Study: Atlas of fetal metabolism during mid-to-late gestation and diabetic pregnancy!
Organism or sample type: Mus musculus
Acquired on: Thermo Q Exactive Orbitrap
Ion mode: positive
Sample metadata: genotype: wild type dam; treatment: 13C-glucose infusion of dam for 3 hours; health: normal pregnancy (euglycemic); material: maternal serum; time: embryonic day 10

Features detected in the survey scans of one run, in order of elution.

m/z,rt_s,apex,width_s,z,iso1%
148.0963,410,3.7e5,25,-,-
287.1338,410,3.7e5,15,-,-
257.1233,410,3.4e5,15,-,-
200.1119,410,2.2e5,18,-,-
165.0752,410,8.9e4,15,-,-
208.0880,410,8.1e4,28,-,-
350.1001,410,7.7e4,15,-,-
282.2428,410,5.9e4,12,-,-
147.0646,410,4.2e4,15,-,-
261.1368,413,4.0e5,15,-,-
192.0648,413,2.6e5,15,-,-
212.1264,413,2.4e5,31,-,-
176.0772,413,2.4e5,15,-,-
198.0242,413,2.4e5,22,-,-
166.0696,413,2.2e5,19,-,-
274.0885,413,2.0e5,22,-,-
202.0678,413,2.0e5,28,1,25
116.0453,413,1.8e5,15,-,-
301.0732,413,1.6e5,25,-,-
212.1042,413,1.4e5,22,-,-
264.1066,413,1.3e5,18,-,-
164.0287,413,1.0e5,12,-,-
307.1088,413,9.5e4,19,-,-
277.0985,413,9.1e4,22,-,-
228.1072,413,8.5e4,15,-,-
237.1061,413,8.3e4,19,-,-
282.9401,413,8.2e4,19,-,-
181.0701,413,8.2e4,15,-,-
284.9379,413,7.9e4,19,-,-
276.0951,413,6.9e4,15,-,-
216.0856,413,5.8e4,19,-,-
210.0965,413,5.6e4,12,-,-
165.0857,413,5.3e4,34,-,-
246.0963,413,4.6e4,18,-,-
218.1014,413,3.2e4,18,-,-
162.0754,416,4.0e5,40,1,21
120.0501,416,3.7e5,13,-,-
229.1115,416,3.3e5,16,-,-
338.0484,416,2.8e5,16,-,-
308.0895,416,2.7e5,40,-,-
224.0944,416,2.7e5,16,-,-
707.0722,416,2.6e5,16,-,-
310.1191,416,2.5e5,22,-,-
234.0962,416,2.4e5,22,-,-
151.0692,416,2.3e5,16,-,-
340.0456,416,2.2e5,16,-,-
127.0386,416,2.1e5,16,-,-
169.0796,416,2.1e5,19,-,-
185.1027,416,1.9e5,16,-,-
146.0524,416,1.7e5,19,-,-
85.0287,416,1.6e5,16,-,-
225.0982,416,1.6e5,16,-,-
721.0515,416,1.6e5,16,-,-
120.0599,416,1.5e5,16,-,-
213.0935,416,1.5e5,31,-,-
310.1114,416,1.4e5,16,-,-
336.0515,416,1.4e5,12,-,-
184.0995,416,1.3e5,19,-,-
240.1172,416,1.3e5,19,-,-
256.1643,416,1.2e5,41,-,-
446.0517,416,1.1e5,16,-,-
79.2288,416,1.1e5,12,-,-
147.0557,416,1.1e5,19,-,-
179.0399,416,1.1e5,12,-,-
280.1087,416,1.1e5,22,-,-
168.0957,416,1.1e5,40,-,-
79.0069,416,1.0e5,12,-,-
144.0649,416,1.0e5,52,-,-
79.4507,416,1.0e5,12,-,-
193.0941,416,9.9e4,70,-,-
339.0755,416,9.2e4,16,-,-
342.0429,416,9.2e4,12,-,-
197.0065,416,8.4e4,16,-,-
448.0482,416,8.2e4,12,-,-
275.0918,416,8.0e4,22,-,-
501.0505,416,7.9e4,12,-,-
285.0457,416,7.9e4,12,-,-
120.0577,416,7.7e4,16,-,-
320.0724,416,7.5e4,16,-,-
290.1527,416,7.1e4,25,-,-
332.0936,416,6.9e4,13,-,-
440.9828,416,5.9e4,16,-,-
442.9811,416,5.7e4,12,-,-
552.0567,416,5.7e4,15,-,-
236.1030,416,5.4e4,15,-,-
257.1483,416,5.3e4,51,-,-
283.0488,416,4.9e4,12,-,-
309.1160,416,4.8e4,16,-,-
554.0544,416,4.7e4,12,-,-
174.1120,416,2.7e4,28,-,-
306.1472,419,3.9e5,13,-,-
235.0915,419,3.5e5,34,-,-
156.0261,419,2.9e5,22,-,-
212.0613,419,2.4e5,31,-,-
290.1334,419,2.2e5,19,1,33
198.0666,419,2.2e5,22,-,-
307.0247,419,2.1e5,25,1,30
121.0624,419,1.9e5,13,-,-
303.1374,419,1.9e5,16,-,-
178.0703,419,1.6e5,19,-,-
176.0910,419,1.4e5,19,-,-
404.1004,419,1.3e5,19,-,-
204.0858,419,1.3e5,25,-,-
219.0966,419,1.1e5,22,-,-
313.0448,419,1.1e5,22,-,-
161.0914,419,9.7e4,13,-,-
218.1490,419,9.0e4,16,-,-
293.0964,419,8.6e4,31,-,-
308.1129,419,8.1e4,19,-,-
669.1769,419,7.9e4,28,-,-
198.1232,419,7.1e4,25,-,-
208.0632,419,5.9e4,25,-,-
222.0357,419,4.9e4,25,-,-
383.2157,419,4.2e4,123,-,-
229.1173,423,3.9e5,62,-,-
188.1022,423,3.7e5,22,-,-
331.1516,423,3.3e5,13,-,-
120.0534,423,2.5e5,9,-,-
300.1370,423,2.3e5,16,-,-
502.1427,423,2.1e5,16,-,-
250.0498,423,1.3e5,25,-,-
222.0566,423,1.2e5,13,-,-
212.0639,423,1.2e5,19,-,-
233.1121,423,1.2e5,22,-,-
315.1567,423,8.9e4,19,-,-
392.1193,423,8.2e4,13,-,-
367.1330,423,7.6e4,16,-,-
297.1271,423,7.0e4,13,-,-
235.0794,423,6.6e4,22,-,-
212.1358,423,5.2e4,16,-,-
212.0701,423,4.9e4,22,-,-
853.4941,423,3.4e4,34,-,-
321.1381,426,3.7e5,19,1,30
405.0667,426,3.4e5,19,-,-
120.0300,426,3.0e5,22,-,-
156.1023,426,3.0e5,13,-,-
156.0675,426,2.8e5,19,-,-
174.0866,426,2.2e5,22,-,-
120.0794,426,2.0e5,25,-,-
178.0581,426,1.9e5,16,-,-
156.0514,426,1.9e5,9,-,-
488.1756,426,1.8e5,13,1,50
494.1956,426,1.7e5,13,-,-
156.0481,426,1.7e5,12,-,-
304.1488,426,1.6e5,25,-,-
323.1446,426,1.1e5,19,-,-
490.1818,426,7.7e4,13,-,-
112.0869,426,6.3e4,25,-,-
391.0993,429,3.6e5,19,1,39
244.0780,429,3.4e5,22,-,-
397.1197,429,2.8e5,19,1,25
92.0614,429,2.3e5,9,-,-
156.0848,429,2.3e5,19,-,-
306.0601,429,1.7e5,16,-,-
394.1095,429,1.4e5,12,-,-
393.1057,429,1.4e5,15,-,-
261.1192,429,1.1e5,19,-,-
336.0857,429,1.0e5,16,-,-
390.1035,429,7.4e4,19,-,-
393.1678,429,6.5e4,30,-,-
407.0735,429,6.0e4,16,-,-
403.1401,429,5.8e4,12,-,-
391.1406,429,5.4e4,15,-,-
309.0309,429,4.0e4,19,-,-
219.0256,432,3.7e5,28,1,25
383.1138,432,3.0e5,21,-,-
389.1342,432,2.8e5,21,-,-
208.0686,432,2.1e5,24,-,-
343.1516,432,1.5e5,18,-,-
250.0981,432,1.4e5,22,-,-
225.0456,432,1.4e5,24,-,-
384.1173,432,1.4e5,22,-,-
245.0801,432,1.3e5,18,-,-
385.1206,432,1.2e5,19,-,-
386.1243,432,1.0e5,22,-,-
395.1543,432,9.0e4,12,-,-
163.9772,432,6.9e4,12,-,-
292.0941,432,6.8e4,12,-,-
246.0848,432,6.7e4,16,-,-
396.1238,432,6.1e4,12,-,-
259.1063,432,5.2e4,12,-,-
289.0952,435,1.7e5,15,-,-
86.0603,435,1.4e5,27,-,-
90.0451,435,1.3e5,15,-,-
273.0171,435,1.1e5,21,-,-
345.0761,435,7.4e4,15,-,-
114.0548,435,5.6e4,15,-,-
132.0856,438,3.4e5,18,-,-
272.1237,438,2.9e5,15,-,-
523.0456,438,2.9e5,27,-,-
398.0312,438,2.5e5,24,-,-
458.1648,438,2.1e5,18,-,-
464.1850,438,2.1e5,18,1,44
461.1748,438,1.6e5,15,-,-
459.1685,438,1.6e5,12,-,-
279.1471,438,1.4e5,15,-,-
291.1169,438,1.3e5,24,-,-
460.1719,438,1.1e5,12,-,-
648.0588,438,1.0e5,15,-,-
263.1223,438,9.9e4,18,-,-
462.1782,438,9.3e4,12,-,-
164.0910,438,9.1e4,30,-,-
467.1951,438,8.8e4,12,-,-
617.1761,438,7.4e4,72,-,-
465.0966,441,3.8e5,15,1,27
773.0741,441,3.8e5,20,-,-
590.1108,441,3.1e5,15,1,31
84.0443,441,2.7e5,15,-,-
386.1439,441,2.4e5,30,-,-
318.1577,441,2.3e5,18,-,-
715.1250,441,2.0e5,15,-,-
90.0323,441,1.7e5,15,-,-
343.1627,441,1.6e5,18,-,-
468.1064,441,1.4e5,15,-,-
72.0555,441,1.2e5,15,-,-
87.0789,441,1.1e5,15,-,-
355.1085,441,9.2e4,17,-,-
90.0461,441,9.0e4,18,-,-
775.0692,441,8.0e4,20,-,-
398.1844,441,6.4e4,23,-,-
132.0876,443,3.9e5,15,-,-
149.0761,443,2.9e5,9,-,-
152.0921,443,2.5e5,12,-,-
392.1642,443,2.0e5,33,-,-
90.0653,443,1.1e5,15,-,-
501.0637,446,4.0e5,20,-,-
148.1263,446,3.9e5,21,-,-
225.1223,446,3.1e5,18,-,-
132.0895,446,2.9e5,17,-,-
147.0901,446,2.7e5,18,-,-
130.0888,446,2.5e5,21,-,-
126.0060,446,2.3e5,15,-,-
127.0210,446,1.9e5,12,-,-
518.0903,446,1.9e5,17,-,-
751.0911,446,1.6e5,15,-,-
167.0480,446,1.6e5,15,-,-
387.1474,446,1.2e5,33,-,-
393.0758,446,1.2e5,18,-,-
388.1509,446,9.5e4,36,-,-
389.1540,446,8.9e4,33,-,-
503.0592,446,8.8e4,15,-,-
378.0450,446,7.9e4,17,-,-
385.1477,446,7.5e4,26,-,-
84.0424,446,5.8e4,18,-,-
130.0599,446,4.6e4,15,-,-
147.0509,449,3.8e5,15,-,-
149.0628,449,3.7e5,18,-,-
147.0635,449,3.5e5,24,-,-
147.0672,449,3.4e5,21,-,-
149.0340,449,3.1e5,15,-,-
148.0972,449,2.5e5,12,-,-
171.0758,449,2.4e5,24,-,-
189.1225,449,2.3e5,18,-,-
148.1006,449,2.1e5,18,-,-
150.1047,449,1.0e5,18,-,-
344.1742,449,9.7e4,15,-,-
161.0915,449,9.6e4,18,-,-
217.1286,449,8.8e4,18,-,-
148.0543,449,8.3e4,18,-,-
103.0777,449,7.9e4,15,-,-
126.0385,449,6.4e4,12,-,-
127.0194,449,6.0e4,20,-,-
762.2410,449,5.5e4,12,-,-
296.1543,452,2.1e5,12,-,-
85.0480,452,1.8e5,18,-,-
151.0871,452,1.7e5,24,-,-
522.1181,452,1.6e5,15,-,-
130.0547,452,1.6e5,15,-,-
130.0675,452,1.4e5,18,-,-
367.1330,452,1.3e5,15,-,-
86.0513,452,1.3e5,21,-,-
151.0826,452,1.2e5,18,-,-
272.0898,452,9.7e4,15,-,-
152.0468,452,9.4e4,299,-,-
102.0744,452,9.2e4,18,-,-
110.0269,452,8.8e4,18,-,-
521.2066,452,8.5e4,21,-,-
261.1434,452,7.9e4,12,-,-
135.0662,452,7.8e4,52,-,-
339.1574,452,7.3e4,18,-,-
131.0367,452,6.4e4,15,-,-
75.0312,452,6.1e4,12,-,-
522.2103,452,5.5e4,15,-,-
147.0854,455,2.4e5,18,-,-
238.0912,455,2.0e5,21,-,-
170.0613,455,1.5e5,12,-,-
338.1540,455,1.4e5,21,-,-
173.0913,455,1.3e5,15,-,-
515.1872,455,8.2e4,15,-,-
516.1907,455,7.6e4,21,-,-
389.1149,455,7.5e4,12,-,-
172.0793,455,6.1e4,12,-,-
212.0830,455,6.0e4,15,-,-
258.0744,455,6.0e4,15,-,-
518.1965,455,5.1e4,12,-,-
358.1625,459,3.1e5,18,1,28
268.1014,459,3.0e5,18,-,-
147.0644,459,2.9e5,15,-,-
146.0919,459,2.0e5,15,-,-
204.1333,459,1.4e5,12,-,-
274.1214,459,1.4e5,18,-,-
234.0762,459,1.0e5,12,-,-
244.1115,459,8.1e4,18,-,-
270.1079,459,7.5e4,15,-,-
329.0936,459,7.0e4,12,-,-
345.0588,459,6.9e4,12,-,-
239.0946,459,6.2e4,12,-,-
278.1237,459,5.5e4,15,-,-
271.1114,459,4.7e4,12,-,-
161.1277,462,2.8e5,15,-,-
307.1124,462,1.9e5,21,-,-
208.1173,462,1.5e5,21,-,-
295.1123,462,1.5e5,21,-,-
251.0686,462,1.0e5,39,-,-
269.1048,462,1.0e5,15,-,-
301.1326,462,6.6e4,12,-,-
547.1172,464,2.4e5,11,-,-
222.1067,464,1.8e5,15,-,-
514.1164,464,1.6e5,11,-,-
265.0225,464,1.3e5,11,-,-
477.1121,464,1.3e5,11,-,-
143.1175,464,1.0e5,15,-,-
270.0634,464,8.8e4,27,-,-
214.1371,464,7.7e4,15,-,-
215.0935,464,4.3e4,12,-,-
227.1131,467,2.7e5,17,-,-
191.0737,467,2.4e5,14,-,-
86.0601,467,5.3e4,23,-,-
331.5456,470,2.6e5,15,-,-
464.0806,470,2.2e5,14,-,-
192.0770,470,1.7e5,14,-,-
139.0174,470,1.4e5,15,-,-
305.0999,470,1.3e5,17,-,-
256.0573,470,1.0e5,12,-,-
132.1015,470,7.7e4,64,-,-
97.9915,470,6.2e4,12,-,-
293.0291,473,3.9e5,12,-,-
624.1310,473,3.8e5,15,1,21
287.0535,473,3.5e5,12,-,-
293.1237,473,3.5e5,21,-,-
82.7601,473,3.4e5,18,-,-
376.0629,473,3.4e5,18,-,-
898.9153,473,3.3e5,15,2,102
339.0339,473,3.0e5,18,-,-
73.5643,473,1.9e5,12,-,-
328.0808,473,1.8e5,18,-,-
393.0440,473,1.7e5,15,-,-
271.5692,473,1.6e5,18,-,-
391.1007,473,1.4e5,15,-,-
166.0254,473,1.4e5,15,-,-
639.5946,473,1.3e5,12,-,-
216.0624,473,1.2e5,12,-,-
175.0708,473,1.2e5,24,-,-
132.0613,473,1.0e5,18,-,-
146.0432,473,9.0e4,18,-,-
234.1327,473,6.2e4,110,-,-
91.2857,473,5.7e4,21,-,-
315.1259,476,3.7e5,21,-,-
175.0309,476,2.9e5,15,-,-
323.0546,476,2.8e5,12,-,-
810.1211,476,2.3e5,12,-,-
247.0915,476,1.9e5,24,-,-
654.5928,476,1.7e5,12,-,-
315.0114,476,1.6e5,24,-,-
649.0959,476,1.6e5,15,-,-
88.0383,476,8.1e4,23,-,-
114.0547,476,6.8e4,24,-,-
73.5244,476,5.5e4,18,-,-
100.0758,476,4.9e4,21,-,-
219.1737,476,4.9e4,122,-,-
315.2133,479,3.4e5,24,1,25
314.9158,479,3.0e5,18,-,-
645.6039,479,2.6e5,12,-,-
637.1137,479,2.2e5,18,2,97
420.1080,479,1.7e5,12,-,-
602.1327,479,1.6e5,18,-,-
371.0740,479,1.5e5,27,-,-
315.0262,479,1.4e5,12,-,-
332.0926,479,1.3e5,12,-,-
88.0386,479,1.3e5,18,-,-
315.1013,479,1.2e5,18,-,-
276.1948,479,1.0e5,119,-,-
812.1177,479,7.7e4,12,-,-
76.0397,482,3.7e5,18,-,-
293.1654,482,2.8e5,18,-,-
607.1557,482,1.7e5,15,1,61
78.7658,482,1.5e5,15,-,-
374.1029,482,1.3e5,12,-,-
175.1072,482,1.1e5,15,-,-
123.0401,482,7.9e4,12,-,-
813.1147,482,7.0e4,12,-,-
638.6147,482,5.5e4,12,-,-
315.0019,485,3.6e5,27,-,-
337.0480,485,3.0e5,25,1,17
293.0302,485,2.4e5,15,-,-
943.1836,485,2.3e5,12,1,79
164.0913,485,1.2e5,18,-,-
506.1384,485,6.7e4,15,-,-
176.1083,485,6.1e4,15,-,-
164.0663,485,5.4e4,12,-,-
